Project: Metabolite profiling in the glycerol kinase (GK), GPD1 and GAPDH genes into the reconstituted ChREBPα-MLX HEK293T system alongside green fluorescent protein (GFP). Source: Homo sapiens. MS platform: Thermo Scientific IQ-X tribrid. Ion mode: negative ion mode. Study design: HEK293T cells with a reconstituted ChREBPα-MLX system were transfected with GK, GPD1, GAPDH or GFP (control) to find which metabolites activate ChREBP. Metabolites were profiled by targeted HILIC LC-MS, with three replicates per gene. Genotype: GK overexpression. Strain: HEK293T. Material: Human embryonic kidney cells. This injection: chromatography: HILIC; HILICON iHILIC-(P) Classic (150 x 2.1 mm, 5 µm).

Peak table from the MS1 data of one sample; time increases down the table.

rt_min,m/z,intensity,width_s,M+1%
13.88,100.004,2.9e4,122,-
13.88,136.051,2.0e4,117,-
13.91,111.020,8.2e4,41,-
13.91,122.036,2.3e4,111,-
13.91,92.025,1.8e4,119,-
13.97,121.029,7.8e4,254,-
13.97,83.025,7.3e4,116,-
13.97,113.036,3.8e4,154,-
13.99,95.025,4.5e4,154,-
13.99,107.025,1.9e4,111,-
13.99,99.009,1.6e4,7,-
14.02,111.020,7.9e4,21,-
14.02,86.025,4.8e4,141,-
14.02,97.041,3.2e4,183,-
14.02,110.036,2.0e4,178,-
14.02,123.020,1.4e4,122,-
14.08,126.905,1.9e5,127,-
14.08,127.015,3.9e4,254,-
14.08,139.051,1.6e4,157,-
14.08,155.046,1.4e4,183,-
14.10,148.051,1.5e4,114,-
14.16,96.977,2.3e4,28,-
14.21,108.020,1.4e4,103,-
14.24,270.812,8.2e4,125,-
14.24,99.020,3.8e4,124,-
14.24,99.009,1.8e4,20,-
14.30,124.040,3.4e4,30,-
14.35,96.977,2.3e4,20,-
14.38,295.807,2.6e4,109,-
14.41,114.020,3.9e4,183,-
14.46,111.020,7.7e4,25,-
14.49,148.040,3.5e4,175,-
14.49,236.861,1.9e4,95,-
14.49,99.009,1.6e4,10,-
14.54,73.017,4.0e4,58,-
14.54,84.009,2.0e4,253,-
14.57,99.009,1.7e4,13,-
14.57,220.147,1.5e4,84,-
14.60,76.988,1.4e5,62,-
14.60,253.809,4.2e4,46,-
14.60,72.993,1.7e4,109,-
14.65,98.967,9.3e4,39,-
14.65,160.949,7.5e4,51,-
14.65,123.902,4.7e4,6,-
14.65,176.843,3.7e4,125,-
14.65,220.887,3.6e4,100,-
14.65,133.014,3.4e4,8,-
14.65,146.966,3.3e4,7,-
14.65,85.999,2.8e4,7,-
14.65,132.868,2.6e4,8,-
14.65,118.957,2.5e4,26,-
14.65,326.851,2.4e4,8,-
14.65,178.843,2.3e4,108,-
14.65,260.879,2.3e4,10,-
14.65,120.972,2.2e4,167,-
14.65,134.865,2.1e4,8,-
14.65,125.900,2.0e4,10,-
14.65,180.840,1.9e4,129,-
14.65,366.844,1.7e4,6,-
14.68,76.970,2.2e5,186,-
14.68,122.967,2.0e5,5,-
14.68,94.993,1.9e5,177,-
14.68,124.007,1.3e5,8,-
14.68,112.985,1.1e5,25,-
14.68,95.980,5.7e4,254,15
14.68,72.970,5.5e4,10,-
14.68,146.046,3.4e4,10,-
14.68,74.994,1.3e4,183,-
14.71,134.985,1.9e4,10,-
14.73,138.941,1.3e5,11,-
14.73,74.962,2.6e4,8,-
14.73,118.952,1.8e4,10,-
14.76,122.970,4.9e4,5,-
14.76,100.988,3.7e4,8,-
14.76,200.957,1.6e4,8,-
14.86,246.898,3.5e4,15,-
14.86,162.952,2.7e4,21,-
14.86,188.929,2.3e4,18,-
14.86,392.855,2.1e4,18,-
14.86,294.884,1.8e4,13,-
14.86,216.970,1.6e4,15,-
14.86,182.923,1.6e4,15,-
14.86,191.950,1.4e4,15,-
14.89,202.952,5.1e4,18,-
14.89,190.955,4.3e4,20,-
14.89,129.017,3.7e4,24,-
14.89,726.777,3.2e4,9,-
14.89,145.983,2.1e4,23,-
14.89,789.738,2.0e4,7,89
14.89,315.898,2.0e4,12,-
14.89,356.904,1.8e4,17,-
14.89,376.884,1.7e4,12,-
14.89,692.781,1.7e4,14,-
14.89,648.118,1.4e4,9,-
14.89,719.095,1.4e4,9,-
14.89,804.236,1.4e4,11,-
14.91,399.884,2.2e5,17,-
14.91,171.960,2.2e5,21,-
14.91,771.743,2.0e5,11,19
14.91,652.789,1.9e5,15,30
